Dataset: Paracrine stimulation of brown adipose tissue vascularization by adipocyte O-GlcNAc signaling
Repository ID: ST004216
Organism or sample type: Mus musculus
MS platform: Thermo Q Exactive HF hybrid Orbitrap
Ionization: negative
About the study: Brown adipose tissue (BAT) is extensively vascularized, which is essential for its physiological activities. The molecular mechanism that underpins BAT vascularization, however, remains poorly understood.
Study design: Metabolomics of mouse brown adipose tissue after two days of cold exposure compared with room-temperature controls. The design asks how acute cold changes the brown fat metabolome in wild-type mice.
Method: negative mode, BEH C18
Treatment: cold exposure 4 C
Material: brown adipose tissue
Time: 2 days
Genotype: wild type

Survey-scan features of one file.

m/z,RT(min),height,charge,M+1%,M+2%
351.218,8.33,2.0e4,-,-,-
475.284,8.34,1.2e5,1,22,-
319.191,8.34,7.6e4,1,16,-
448.307,8.34,6.4e4,1,24,-
335.223,8.34,2.2e4,1,24,-
385.205,8.34,1.5e4,-,-,-
355.195,8.35,1.7e5,1,19,-
274.184,8.35,9.7e4,1,17,-
289.087,8.35,5.5e4,1,23,-
344.190,8.35,3.3e4,-,-,-
309.153,8.35,3.3e4,-,-,-
342.172,8.35,1.8e4,-,-,-
325.238,8.35,1.6e4,-,-,-
558.284,8.35,1.3e4,-,-,-
279.196,8.36,9.5e4,1,18,-
499.284,8.37,2.7e5,1,24,-
253.181,8.37,1.4e5,1,14,-
249.149,8.37,1.2e5,1,15,-
375.021,8.37,1.8e4,-,-,-
186.929,8.37,1.4e4,-,-,-
313.238,8.38,2.6e5,1,18,-
269.212,8.38,1.5e5,1,15,-
356.244,8.38,4.9e4,-,-,-
459.202,8.38,4.6e4,1,33,-
449.173,8.38,3.7e4,1,29,33
208.098,8.38,2.9e4,-,-,-
381.226,8.38,1.8e4,-,-,-
177.165,8.39,1.2e5,1,13,-
358.260,8.39,4.5e4,-,-,-
366.172,8.39,4.3e4,-,-,-
517.316,8.39,3.5e4,-,-,-
330.174,8.39,2.9e4,-,-,-
221.155,8.39,1.9e4,-,-,-
298.184,8.40,1.2e5,1,18,-
383.162,8.40,1.9e4,-,-,-
434.159,8.40,1.8e4,-,-,-
498.289,8.41,8.5e4,1,26,-
385.223,8.41,2.1e4,-,-,-
243.196,8.41,1.6e4,-,-,-
308.223,8.42,6.9e4,1,20,-
431.184,8.42,2.2e4,-,-,-
421.155,8.42,1.7e4,-,-,-
344.200,8.43,1.1e5,1,17,28
295.137,8.43,1.1e5,1,15,-
378.226,8.43,9.5e4,1,22,-
346.215,8.43,8.6e4,1,18,29
354.229,8.43,6.4e4,1,20,-
371.219,8.43,6.3e4,1,24,-
104.954,8.43,5.5e4,-,-,-
395.216,8.43,3.9e4,-,-,-
373.234,8.43,3.8e4,-,-,-
337.238,8.43,3.0e4,-,-,-
446.213,8.43,2.9e4,-,-,-
368.197,8.43,2.0e4,-,-,-
77.561,8.43,1.8e4,-,-,-
354.174,8.43,1.8e4,-,-,-
300.950,8.43,1.6e4,-,-,-
514.200,8.43,1.6e4,-,-,-
110.976,8.44,2.7e5,-,-,-
121.030,8.44,2.4e5,-,-,-
165.979,8.44,2.1e5,1,8,8
100.934,8.44,2.0e5,-,-,-
219.984,8.44,1.6e5,-,-,-
102.957,8.44,1.6e5,-,-,-
115.921,8.44,1.4e5,-,-,-
288.953,8.44,9.8e4,-,-,-
204.973,8.44,6.4e4,-,-,-
221.981,8.44,5.4e4,-,-,-
328.945,8.44,5.1e4,-,-,-
306.174,8.44,4.6e4,-,-,-
260.958,8.44,4.6e4,-,-,-
348.231,8.44,3.4e4,-,-,-
285.207,8.44,2.6e4,-,-,-
381.226,8.44,2.3e4,-,-,-
99.006,8.44,2.2e4,-,-,-
396.933,8.44,2.2e4,-,-,-
115.021,8.44,2.1e4,-,-,-
362.210,8.44,2.0e4,-,-,-
232.987,8.44,1.8e4,-,-,-
133.992,8.44,1.8e4,-,-,-
349.215,8.44,1.7e4,-,-,-
138.988,8.44,1.6e4,-,-,-
254.917,8.44,1.6e4,-,-,-
367.244,8.44,1.5e4,-,-,-
215.033,8.44,1.4e4,-,-,-
180.034,8.44,1.4e4,-,-,-
265.181,8.45,1.6e5,1,14,-
331.153,8.45,5.3e4,1,20,-
362.941,8.45,2.5e4,-,-,-
255.088,8.45,2.1e4,-,-,-
456.344,8.45,1.5e4,-,-,-
192.971,8.45,1.4e4,-,-,-
348.143,8.46,1.3e5,1,15,-
463.110,8.46,1.7e4,-,-,-
439.354,8.46,1.4e4,-,-,-
309.168,8.47,9.6e4,1,14,-
361.238,8.47,8.9e4,1,22,-
326.158,8.47,8.0e4,1,16,-
459.202,8.47,2.7e4,-,-,-
299.139,8.47,1.8e4,-,-,-
